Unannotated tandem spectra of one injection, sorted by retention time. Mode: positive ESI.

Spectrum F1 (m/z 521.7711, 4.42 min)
120.078; 1.000 | 183.152; 0.122 | 187.109; 0.157 | 201.122; 0.119 | 213.085; 0.190 | 217.138; 0.182 | 263.138; 0.643 | 314.145; 0.118 | 334.200; 0.123 | 418.258; 0.139 | 434.742; 0.164 | 489.500; 0.149 | 512.764; 0.128 | 513.261; 0.146.

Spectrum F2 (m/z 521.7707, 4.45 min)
86.095; 0.107 | 120.081; 0.294 | 129.100; 0.174 | 217.138; 0.387 | 229.155; 0.202 | 245.129; 0.155 | 246.133; 0.115 | 261.165; 0.173 | 263.139; 1.000 | 279.174; 0.168 | 353.149; 0.113 | 442.478; 0.152 | 480.484; 0.282 | 513.262; 0.149.

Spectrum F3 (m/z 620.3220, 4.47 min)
86.096; 0.088 | 207.114; 0.185 | 211.144; 0.095 | 235.033; 0.093 | 235.109; 0.262 | 264.137; 0.123 | 302.150; 1.000 | 303.158; 0.291 | 342.202; 0.139 | 478.532; 0.093 | 557.210; 0.089 | 564.303; 0.092 | 574.268; 0.110 | 605.708; 0.095.

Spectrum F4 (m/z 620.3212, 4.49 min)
120.079; 0.151 | 207.111; 1.000 | 235.107; 0.569 | 288.200; 0.107 | 302.146; 0.084 | 329.145; 0.144 | 334.174; 0.328 | 342.202; 0.095 | 417.246; 0.099 | 503.275; 0.151 | 563.240; 0.076 | 564.315; 0.337 | 565.316; 0.132 | 620.321; 0.447.

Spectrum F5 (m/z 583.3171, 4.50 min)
143.043; 0.436 | 159.088; 0.636 | 185.161; 0.520 | 217.138; 0.451 | 243.135; 0.487 | 263.137; 1.000 | 266.155; 0.498 | 418.696; 0.444 | 439.234; 0.436 | 469.151; 0.603 | 476.710; 0.458 | 524.097; 0.440 | 540.039; 0.458 | 560.489; 0.469.

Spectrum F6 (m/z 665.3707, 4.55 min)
120.078; 0.230 | 136.072; 0.452 | 173.129; 1.000 | 201.123; 0.517 | 212.101; 0.224 | 213.086; 0.220 | 284.168; 0.195 | 312.157; 0.219 | 428.285; 0.317 | 442.258; 0.201 | 443.246; 0.248 | 488.253; 0.194 | 587.328; 0.231 | 591.349; 0.267.

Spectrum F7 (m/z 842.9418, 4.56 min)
276.133; 0.251 | 277.134; 0.051 | 279.169; 0.183 | 389.220; 0.142 | 536.285; 0.063 | 680.343; 0.055 | 681.347; 0.052 | 703.358; 0.113 | 703.870; 0.062 | 759.907; 0.086 | 760.397; 0.150 | 760.903; 0.071 | 840.447; 0.043 | 842.939; 1.000.

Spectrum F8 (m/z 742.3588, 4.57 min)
215.134; 0.448 | 300.175; 0.279 | 333.129; 0.344 | 579.263; 0.264 | 695.805; 0.230 | 715.943; 0.250 | 722.541; 0.382 | 723.358; 0.253 | 723.748; 0.233 | 725.403; 0.262 | 739.373; 0.241 | 739.566; 0.322 | 739.897; 0.300 | 742.356; 1.000.

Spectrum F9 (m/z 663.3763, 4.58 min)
173.127; 1.000 | 174.130; 0.069 | 201.122; 0.450 | 202.125; 0.068 | 260.200; 0.069 | 270.145; 0.056 | 288.159; 0.111 | 428.284; 0.416 | 442.263; 0.065 | 587.321; 0.094 | 588.793; 0.062 | 591.349; 0.411 | 645.344; 0.107 | 659.028; 0.062.

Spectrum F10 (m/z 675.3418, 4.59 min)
159.097; 0.098 | 201.120; 0.146 | 263.138; 1.000 | 264.140; 0.136 | 533.805; 0.087 | 541.260; 0.159 | 573.838; 0.090 | 652.698; 0.097 | 654.346; 0.133 | 655.317; 0.089 | 670.308; 0.131 | 671.693; 0.090 | 672.376; 0.131 | 672.680; 0.116.

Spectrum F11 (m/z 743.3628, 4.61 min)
201.068; 0.084 | 229.065; 0.094 | 246.090; 0.277 | 288.209; 0.077 | 333.125; 0.219 | 417.249; 0.099 | 564.314; 0.112 | 579.258; 0.104 | 677.331; 0.108 | 677.393; 0.085 | 677.832; 0.084 | 733.862; 0.137 | 734.364; 0.101 | 743.366; 1.000.

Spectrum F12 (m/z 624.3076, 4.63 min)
185.093; 0.035 | 185.163; 0.083 | 187.140; 0.042 | 204.140; 0.033 | 247.109; 0.434 | 249.112; 0.031 | 267.118; 0.034 | 530.209; 0.032 | 540.003; 0.034 | 549.777; 0.032 | 560.994; 0.033 | 563.199; 0.034 | 618.791; 0.031 | 622.028; 1.000.

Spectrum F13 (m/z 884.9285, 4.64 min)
229.156; 0.064 | 349.153; 0.064 | 363.148; 0.088 | 434.189; 0.128 | 448.221; 0.061 | 562.262; 0.122 | 704.367; 0.054 | 796.898; 0.083 | 797.404; 0.121 | 832.400; 0.078 | 832.919; 0.091 | 875.896; 0.063 | 882.431; 0.057 | 884.927; 1.000.

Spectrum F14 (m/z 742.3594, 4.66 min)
119.045; 0.138 | 246.087; 0.153 | 284.193; 0.191 | 333.121; 0.176 | 342.203; 0.220 | 452.189; 0.136 | 510.352; 0.140 | 722.951; 0.199 | 723.362; 0.182 | 727.355; 0.150 | 734.137; 0.196 | 736.081; 0.130 | 736.944; 0.138 | 742.363; 1.000.

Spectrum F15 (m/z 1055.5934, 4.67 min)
342.219; 0.089 | 397.251; 0.089 | 720.433; 0.086 | 738.426; 0.148 | 738.452; 0.168 | 739.434; 0.162 | 833.500; 0.109 | 851.520; 0.452 | 852.521; 0.089 | 855.521; 0.110 | 874.980; 0.105 | 966.553; 0.149 | 1037.560; 0.134 | 1055.605; 1.000.

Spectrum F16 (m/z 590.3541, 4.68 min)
200.138; 0.227 | 201.121; 0.256 | 212.104; 0.370 | 228.130; 0.501 | 229.117; 0.627 | 325.183; 0.176 | 341.216; 0.508 | 342.201; 0.977 | 343.210; 0.174 | 379.238; 0.157 | 440.290; 0.249 | 441.274; 0.262 | 442.267; 1.000 | 443.267; 0.258.

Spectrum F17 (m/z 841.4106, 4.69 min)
276.121; 0.122 | 347.153; 0.135 | 349.142; 0.112 | 448.230; 0.141 | 612.293; 0.116 | 668.840; 0.074 | 703.854; 0.077 | 704.350; 0.118 | 721.892; 0.057 | 796.893; 0.227 | 797.376; 0.109 | 797.873; 0.069 | 838.982; 0.095 | 841.412; 1.000.

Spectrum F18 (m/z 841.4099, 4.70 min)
202.077; 0.117 | 258.107; 0.175 | 276.117; 0.206 | 331.139; 0.150 | 349.155; 0.196 | 616.341; 0.194 | 617.362; 0.118 | 704.350; 0.191 | 789.376; 0.115 | 796.888; 0.281 | 797.386; 0.242 | 832.907; 0.130 | 839.437; 0.110 | 841.410; 1.000.

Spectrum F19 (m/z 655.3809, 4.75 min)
212.099; 0.407 | 229.156; 0.177 | 231.170; 0.200 | 246.089; 0.585 | 359.172; 0.911 | 360.175; 0.243 | 440.285; 0.261 | 442.269; 1.000 | 455.228; 0.230 | 458.240; 0.184 | 472.260; 0.640 | 473.264; 0.280 | 571.333; 0.433 | 572.324; 0.280.

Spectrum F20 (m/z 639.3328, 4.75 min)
120.079; 0.099 | 136.072; 0.148 | 228.131; 0.101 | 229.152; 1.000 | 230.158; 0.133 | 256.141; 0.106 | 261.156; 0.086 | 496.715; 0.085 | 532.253; 0.105 | 552.275; 0.088 | 562.620; 0.100 | 563.292; 0.139 | 635.093; 0.089 | 636.357; 0.086.

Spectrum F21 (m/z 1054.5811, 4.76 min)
447.262; 0.065 | 490.311; 0.071 | 518.296; 0.388 | 519.295; 0.159 | 586.348; 0.079 | 631.378; 0.363 | 632.377; 0.148 | 647.341; 0.099 | 760.417; 0.359 | 761.418; 0.149 | 923.493; 0.292 | 924.496; 0.168 | 1052.540; 0.075 | 1054.578; 1.000.

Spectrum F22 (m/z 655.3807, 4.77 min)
212.102; 0.428 | 246.090; 0.583 | 325.187; 0.340 | 359.174; 1.000 | 360.176; 0.237 | 440.290; 0.219 | 442.265; 0.876 | 443.267; 0.235 | 444.259; 0.273 | 458.241; 0.279 | 472.258; 0.753 | 509.269; 0.285 | 571.328; 0.524 | 622.357; 0.247.

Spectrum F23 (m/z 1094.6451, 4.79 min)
229.162; 0.059 | 496.314; 0.153 | 497.309; 0.126 | 553.300; 0.062 | 698.364; 0.067 | 721.335; 0.059 | 733.703; 0.064 | 849.479; 0.062 | 857.100; 0.057 | 866.503; 0.190 | 867.503; 0.090 | 868.485; 0.062 | 1065.734; 0.062 | 1094.639; 1.000.

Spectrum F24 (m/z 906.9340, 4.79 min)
159.088; 0.146 | 246.088; 0.127 | 347.161; 0.067 | 463.179; 0.073 | 480.196; 0.083 | 579.257; 0.081 | 762.356; 0.068 | 769.872; 0.131 | 797.882; 0.077 | 862.407; 0.150 | 862.908; 0.101 | 898.902; 0.099 | 904.464; 0.096 | 906.931; 1.000.

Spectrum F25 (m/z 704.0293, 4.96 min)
110.071; 0.170 | 120.081; 0.191 | 174.088; 0.270 | 229.154; 1.000 | 246.092; 0.253 | 300.192; 0.138 | 331.138; 0.185 | 345.159; 0.390 | 349.148; 0.401 | 373.189; 0.170 | 555.777; 0.144 | 660.359; 0.163 | 698.352; 0.194 | 704.028; 0.334.

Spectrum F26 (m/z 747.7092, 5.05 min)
104.050; 0.231 | 201.069; 0.081 | 246.091; 0.529 | 316.110; 0.086 | 333.123; 0.269 | 435.168; 0.168 | 480.187; 0.131 | 605.556; 0.082 | 660.366; 0.113 | 660.856; 0.083 | 741.367; 0.074 | 741.724; 0.130 | 742.034; 0.097 | 747.705; 1.000.

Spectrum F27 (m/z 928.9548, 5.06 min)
288.198; 0.082 | 504.229; 0.079 | 564.307; 0.068 | 606.802; 0.070 | 797.456; 0.068 | 813.103; 0.080 | 815.794; 0.090 | 834.081; 0.076 | 906.475; 0.070 | 917.429; 0.088 | 920.443; 0.102 | 926.010; 0.115 | 926.494; 0.172 | 928.954; 1.000.

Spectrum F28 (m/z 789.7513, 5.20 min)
129.098; 0.078 | 184.071; 0.057 | 512.747; 0.049 | 603.528; 0.101 | 604.537; 0.060 | 605.271; 0.048 | 605.546; 1.000 | 605.609; 0.105 | 606.556; 0.422 | 675.385; 0.049 | 733.419; 0.052 | 757.913; 0.050 | 761.919; 0.046 | 787.020; 0.046.

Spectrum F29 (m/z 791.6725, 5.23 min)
339.285; 0.068 | 352.283; 0.076 | 369.042; 0.065 | 604.544; 0.163 | 605.546; 1.000 | 606.549; 0.585 | 607.555; 0.171 | 658.345; 0.071 | 688.669; 0.064 | 761.660; 0.069 | 787.927; 0.057 | 789.756; 0.076 | 790.109; 0.083 | 791.665; 0.099.

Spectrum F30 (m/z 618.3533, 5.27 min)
215.136; 0.824 | 229.153; 1.000 | 277.112; 0.735 | 340.284; 0.782 | 400.193; 0.771 | 401.211; 0.859 | 515.730; 0.665 | 519.213; 0.806 | 520.985; 0.753 | 523.151; 0.759 | 555.617; 0.724 | 592.035; 0.882 | 601.876; 0.800 | 610.787; 0.694.

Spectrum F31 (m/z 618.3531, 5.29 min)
86.096; 0.439 | 129.105; 0.433 | 159.089; 0.398 | 171.102; 0.452 | 213.156; 0.506 | 231.170; 0.637 | 233.177; 0.352 | 234.122; 1.000 | 261.166; 0.302 | 262.116; 0.487 | 390.185; 0.726 | 432.738; 0.328 | 503.283; 0.554 | 544.995; 0.291.

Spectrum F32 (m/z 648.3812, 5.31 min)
217.137; 0.198 | 229.154; 1.000 | 230.162; 0.186 | 400.253; 0.106 | 407.115; 0.140 | 412.101; 0.133 | 428.260; 0.111 | 469.120; 0.106 | 470.117; 0.100 | 470.261; 0.119 | 598.363; 0.133 | 640.353; 0.155 | 645.151; 0.288 | 646.152; 0.266.

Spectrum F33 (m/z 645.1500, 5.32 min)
197.037; 0.138 | 229.152; 0.170 | 243.134; 0.112 | 407.126; 0.173 | 408.120; 0.135 | 411.098; 0.635 | 412.095; 0.222 | 431.107; 0.484 | 433.111; 0.121 | 451.113; 0.292 | 452.111; 0.130 | 469.123; 0.732 | 470.119; 0.239 | 645.150; 1.000.

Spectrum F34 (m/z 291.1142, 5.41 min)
103.051; 0.101 | 131.046; 0.290 | 145.046; 0.070 | 166.067; 0.077 | 183.091; 0.240 | 197.041; 0.496 | 198.044; 0.141 | 198.072; 0.081 | 204.076; 0.074 | 208.061; 0.148 | 211.085; 1.000 | 212.090; 0.298 | 218.064; 0.144 | 289.133; 0.071.

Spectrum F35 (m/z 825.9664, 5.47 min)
129.100; 0.338 | 306.148; 0.310 | 372.188; 0.171 | 390.179; 0.182 | 434.241; 0.633 | 519.229; 0.169 | 547.325; 0.606 | 548.338; 0.184 | 646.397; 0.307 | 666.283; 0.213 | 739.420; 0.236 | 759.464; 0.223 | 823.726; 0.170 | 825.963; 1.000.

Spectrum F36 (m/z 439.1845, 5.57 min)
96.087; 0.066 | 120.043; 0.135 | 170.023; 0.086 | 188.032; 1.000 | 189.037; 0.123 | 206.044; 0.780 | 206.076; 0.082 | 206.096; 0.067 | 207.048; 0.093 | 269.156; 0.059 | 295.963; 0.076 | 330.106; 0.076 | 365.109; 0.075 | 383.132; 0.123.

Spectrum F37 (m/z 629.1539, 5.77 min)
86.095; 0.097 | 197.040; 0.088 | 413.119; 0.075 | 422.270; 0.091 | 424.126; 0.102 | 435.112; 0.170 | 435.147; 0.074 | 436.112; 0.113 | 453.126; 1.000 | 453.234; 0.081 | 454.137; 0.125 | 611.137; 0.203 | 612.173; 0.091 | 629.152; 0.375.

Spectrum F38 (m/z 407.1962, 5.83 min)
155.052; 0.067 | 158.062; 0.106 | 172.038; 0.798 | 173.043; 0.126 | 184.072; 0.148 | 190.047; 1.000 | 190.170; 0.062 | 191.047; 0.072 | 218.153; 0.071 | 221.120; 0.096 | 333.123; 0.356 | 335.128; 0.072 | 344.236; 0.061 | 346.953; 0.080.

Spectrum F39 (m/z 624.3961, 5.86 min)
120.079; 0.115 | 131.085; 0.080 | 219.114; 0.122 | 227.150; 0.080 | 245.151; 0.080 | 282.281; 0.207 | 361.106; 0.088 | 385.027; 0.080 | 410.192; 0.080 | 447.191; 0.088 | 478.265; 0.083 | 548.042; 0.083 | 612.847; 0.104 | 622.026; 1.000.

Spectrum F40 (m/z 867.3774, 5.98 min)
215.138; 0.036 | 323.139; 0.040 | 335.071; 0.040 | 437.189; 0.054 | 438.204; 0.040 | 453.169; 1.000 | 453.441; 0.061 | 453.759; 0.040 | 454.175; 0.305 | 455.162; 0.100 | 485.270; 0.039 | 604.541; 0.080 | 605.552; 0.153 | 806.045; 0.044.

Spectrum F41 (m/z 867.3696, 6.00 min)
215.143; 0.038 | 420.175; 0.034 | 437.192; 0.078 | 453.166; 1.000 | 453.456; 0.036 | 454.170; 0.284 | 455.166; 0.148 | 570.292; 0.035 | 582.294; 0.037 | 604.539; 0.103 | 605.551; 0.084 | 607.541; 0.048 | 668.342; 0.041 | 804.351; 0.041.

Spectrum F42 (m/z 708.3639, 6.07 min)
177.020; 0.100 | 183.117; 0.167 | 184.068; 0.185 | 268.225; 0.199 | 270.144; 0.120 | 312.163; 0.134 | 325.073; 0.130 | 437.192; 1.000 | 438.194; 0.299 | 497.071; 0.114 | 532.405; 0.098 | 560.810; 0.102 | 617.110; 0.103 | 664.376; 0.097.

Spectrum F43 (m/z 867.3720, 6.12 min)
86.094; 0.063 | 215.132; 0.089 | 415.209; 0.065 | 418.206; 0.062 | 437.190; 0.090 | 453.165; 1.000 | 454.168; 0.131 | 454.744; 0.068 | 548.246; 0.076 | 603.539; 0.118 | 604.547; 0.076 | 605.543; 0.246 | 606.544; 0.080 | 757.831; 0.067.

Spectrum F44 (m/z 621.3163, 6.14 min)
136.076; 0.689 | 155.016; 0.164 | 225.105; 0.138 | 249.158; 0.285 | 283.023; 0.147 | 361.273; 1.000 | 362.274; 0.243 | 383.326; 0.144 | 518.195; 0.137 | 533.328; 0.137 | 540.021; 0.182 | 550.292; 0.134 | 562.269; 0.253 | 619.303; 0.489.

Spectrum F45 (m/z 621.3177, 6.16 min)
136.075; 0.490 | 137.074; 0.095 | 193.082; 0.092 | 203.180; 0.090 | 249.158; 0.604 | 250.160; 0.145 | 277.152; 0.355 | 278.156; 0.150 | 361.271; 1.000 | 362.275; 0.303 | 427.247; 0.121 | 515.865; 0.090 | 560.049; 0.094 | 574.932; 0.131.

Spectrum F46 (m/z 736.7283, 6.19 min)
184.071; 1.000 | 243.106; 0.243 | 249.159; 0.220 | 302.135; 0.188 | 348.179; 0.149 | 419.227; 0.211 | 437.203; 0.159 | 490.314; 0.157 | 518.285; 0.174 | 595.830; 0.165 | 669.353; 0.353 | 670.351; 0.156 | 734.174; 0.182 | 734.559; 0.524.

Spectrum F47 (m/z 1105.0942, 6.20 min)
314.147; 0.221 | 332.156; 0.620 | 403.191; 0.467 | 516.273; 0.439 | 518.299; 0.360 | 631.381; 0.247 | 645.318; 0.217 | 1000.529; 0.230 | 1036.569; 0.224 | 1060.063; 0.405 | 1060.567; 0.576 | 1061.059; 0.312 | 1061.578; 0.281 | 1105.093; 1.000.

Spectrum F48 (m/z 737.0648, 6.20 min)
136.075; 0.468 | 184.073; 1.000 | 243.107; 0.357 | 249.159; 0.402 | 277.152; 0.436 | 314.141; 0.311 | 403.189; 0.307 | 437.197; 0.273 | 518.297; 0.269 | 560.309; 0.235 | 645.319; 0.283 | 669.358; 0.349 | 726.384; 0.313 | 734.561; 0.379.

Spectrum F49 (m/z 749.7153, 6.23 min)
136.072; 0.421 | 182.084; 0.152 | 249.157; 1.000 | 250.159; 0.145 | 277.154; 0.772 | 348.192; 0.358 | 361.276; 0.651 | 364.261; 0.152 | 390.279; 0.230 | 419.221; 0.203 | 437.199; 0.209 | 605.548; 0.753 | 606.557; 0.522 | 749.714; 0.485.

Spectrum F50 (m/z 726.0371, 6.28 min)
110.102; 0.096 | 136.077; 0.132 | 249.161; 0.335 | 250.161; 0.102 | 277.154; 0.240 | 279.264; 0.097 | 337.272; 0.198 | 339.289; 0.237 | 361.274; 1.000 | 362.272; 0.131 | 364.266; 0.308 | 365.261; 0.133 | 583.509; 0.089 | 587.525; 0.094.

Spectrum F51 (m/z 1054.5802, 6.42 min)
147.073; 0.081 | 355.078; 0.039 | 358.172; 1.000 | 359.173; 0.215 | 360.178; 0.066 | 362.269; 0.040 | 471.260; 0.095 | 472.258; 0.066 | 503.302; 0.045 | 526.292; 0.068 | 542.316; 0.053 | 543.309; 0.038 | 824.438; 0.057 | 1054.587; 0.159.

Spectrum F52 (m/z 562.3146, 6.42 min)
123.116; 0.113 | 144.010; 0.117 | 162.018; 0.454 | 241.202; 0.138 | 267.208; 0.180 | 284.239; 1.000 | 285.225; 0.231 | 312.229; 0.201 | 330.244; 0.277 | 370.237; 0.405 | 371.241; 0.145 | 387.264; 0.459 | 388.260; 0.197 | 433.275; 0.112.

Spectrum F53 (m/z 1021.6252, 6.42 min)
180.106; 0.094 | 184.071; 0.483 | 204.084; 0.138 | 481.312; 0.103 | 517.314; 0.099 | 520.339; 1.000 | 521.336; 0.289 | 524.269; 0.433 | 525.268; 0.127 | 542.324; 0.136 | 544.329; 0.241 | 632.164; 0.122 | 830.915; 0.107 | 848.491; 0.097.

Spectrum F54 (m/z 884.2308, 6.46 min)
198.119; 0.091 | 215.130; 0.099 | 341.140; 0.154 | 341.305; 0.135 | 358.175; 1.000 | 473.255; 0.174 | 535.621; 0.118 | 603.532; 0.296 | 604.532; 0.179 | 605.547; 0.398 | 606.570; 0.137 | 627.532; 0.760 | 628.537; 0.387 | 877.770; 0.089.

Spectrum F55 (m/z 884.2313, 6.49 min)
212.105; 0.176 | 341.137; 0.168 | 358.173; 1.000 | 359.177; 0.145 | 543.324; 0.149 | 603.538; 0.148 | 604.553; 0.114 | 605.551; 0.389 | 606.557; 0.178 | 627.533; 0.819 | 628.669; 0.122 | 702.177; 0.135 | 722.868; 0.108 | 881.397; 0.139.

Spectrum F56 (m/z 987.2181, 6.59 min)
185.085; 0.084 | 283.147; 0.098 | 313.278; 0.118 | 341.148; 0.111 | 358.172; 1.000 | 359.172; 0.221 | 466.303; 0.118 | 471.254; 0.107 | 496.334; 0.166 | 497.331; 0.135 | 518.321; 0.135 | 605.536; 0.101 | 642.331; 0.092 | 987.222; 0.130.

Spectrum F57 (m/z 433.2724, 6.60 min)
88.027; 0.083 | 116.016; 0.219 | 116.049; 0.200 | 133.063; 0.364 | 136.929; 0.105 | 163.024; 0.093 | 226.252; 0.309 | 241.198; 0.155 | 267.210; 0.121 | 284.242; 1.000 | 285.239; 0.141 | 349.326; 0.085 | 370.246; 0.366 | 387.268; 0.309.

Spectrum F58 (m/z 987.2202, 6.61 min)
274.100; 0.080 | 358.172; 1.000 | 359.172; 0.182 | 363.290; 0.084 | 471.261; 0.100 | 472.278; 0.061 | 496.344; 0.111 | 497.336; 0.074 | 518.327; 0.112 | 723.090; 0.063 | 739.602; 0.063 | 745.713; 0.080 | 963.537; 0.061 | 983.599; 0.064.

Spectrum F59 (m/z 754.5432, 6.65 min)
184.072; 0.088 | 260.199; 0.071 | 268.226; 0.126 | 282.277; 0.094 | 361.271; 0.161 | 362.275; 0.085 | 373.277; 0.063 | 382.268; 0.468 | 383.268; 0.123 | 467.358; 0.128 | 468.361; 0.054 | 495.356; 0.213 | 496.359; 0.055 | 754.542; 1.000.

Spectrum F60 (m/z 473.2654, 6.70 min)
129.070; 0.030 | 313.272; 0.173 | 415.223; 0.113 | 433.231; 1.000 | 434.223; 0.047 | 449.194; 0.037 | 467.213; 0.039.

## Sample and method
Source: Homo sapiens
Instrument: maXis
Clinical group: cystic fibrosis
Extract: ethyl acetate and methanol
Method: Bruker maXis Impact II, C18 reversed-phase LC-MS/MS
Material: sputum
Data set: Longitudinal CF Sputum Samples
Keywords: Cystic Fibrosis
Repository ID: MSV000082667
